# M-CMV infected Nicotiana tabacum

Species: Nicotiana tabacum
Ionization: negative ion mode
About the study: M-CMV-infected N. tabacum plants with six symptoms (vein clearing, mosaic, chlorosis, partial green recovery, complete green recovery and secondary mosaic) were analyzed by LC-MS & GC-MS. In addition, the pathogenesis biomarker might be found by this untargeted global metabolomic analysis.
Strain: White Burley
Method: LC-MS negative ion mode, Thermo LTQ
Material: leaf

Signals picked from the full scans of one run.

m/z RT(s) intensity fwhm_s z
542.2 177 1.4e3 2 -
521.2 177 1.2e3 4 -
258.1 177 1.1e3 4 -
272.1 177 1.1e3 2 -
319.5 177 8.5e2 3 -
374.3 177 8.2e2 6 -
709.2 177 7.6e2 2 -
358.5 177 6.5e2 5 -
939.5 177 6.3e2 3 -
443.2 177 6.2e2 10 -
312.1 177 5.7e2 5 -
457.2 177 5.7e2 3 -
569.3 177 5.5e2 3 -
332.2 177 1.7e3 2 -
96.0 177 1.7e3 4 -
467.2 177 1.7e3 3 -
343.2 177 1.1e3 4 -
316.2 177 1.0e3 4 -
322.0 177 7.2e2 3 -
862.0 177 6.5e2 3 1
82.2 177 5.5e2 3 -
725.4 177 5.2e2 4 -
445.3 178 2.7e3 2 -
414.3 178 4.7e3 2 1
593.3 178 2.0e3 2 1
573.3 178 8.5e2 4 -
855.4 179 1.4e3 4 -
435.3 179 1.3e3 7 -
517.3 179 9.3e2 6 -
539.1 179 7.5e2 4 1
727.2 179 6.0e2 3 -
377.1 179 5.5e2 3 -
519.2 179 9.8e2 2 1
427.2 179 7.4e2 4 -
719.2 179 6.3e2 3 -
333.2 179 5.7e2 5 -
499.3 179 5.2e2 4 -
331.2 180 1.7e3 3 -
433.3 180 1.2e3 5 -
429.4 180 6.2e2 4 -
381.3 180 5.9e2 4 -
250.2 180 2.8e3 4 -
481.2 180 1.6e3 6 -
366.2 180 7.1e2 6 -
449.2 181 2.2e3 3 1
251.0 181 1.4e3 8 -
220.2 181 1.1e3 4 -
224.1 181 1.1e3 3 -
411.2 181 9.6e2 4 -
356.6 181 5.8e2 9 -
334.3 181 5.8e2 3 -
717.4 181 1.1e3 2 -
463.3 181 5.3e2 8 -
205.1 182 2.4e3 3 -
386.6 182 7.6e2 1 -
189.0 182 3.5e3 2 -
191.0 182 2.7e3 3 -
273.2 182 1.2e3 3 -
192.2 182 9.4e2 11 -
258.9 182 7.7e2 10 -
397.1 182 7.3e2 2 -
431.2 182 7.2e2 4 -
370.2 182 6.7e2 2 -
531.3 183 1.6e3 3 1
305.2 183 9.6e2 2 -
375.2 183 7.6e2 3 -
482.3 183 7.1e2 16 -
436.4 183 6.5e2 3 -
357.3 183 1.7e3 3 -
282.6 183 1.2e3 4 -
400.2 183 1.1e3 3 -
472.4 183 5.3e2 10 -
221.0 184 2.0e3 3 -
369.0 184 1.3e3 2 -
325.0 184 1.0e3 4 -
275.1 184 7.2e2 2 -
338.2 184 6.6e2 5 -
483.3 184 5.2e2 6 -
485.3 184 2.2e3 2 1
160.3 184 1.3e3 15 -
684.3 184 1.2e3 4 1
615.3 184 1.0e3 4 -
248.2 184 8.3e2 5 -
263.0 184 7.0e2 3 -
716.3 185 3.2e3 2 1
670.2 185 8.1e2 5 1
551.3 185 7.2e2 4 -
280.4 185 6.2e2 10 -
249.2 185 2.6e3 3 -
448.3 185 2.1e3 3 -
111.1 185 1.9e3 22 -
466.0 185 1.8e3 4 -
405.3 185 1.7e3 4 -
421.2 185 1.1e3 4 -
724.4 185 6.9e2 4 -
548.3 185 6.2e2 3 -
437.3 186 1.7e3 3 -
417.3 186 1.5e3 3 -
341.1 186 1.0e3 3 -
365.3 186 1.0e3 7 -
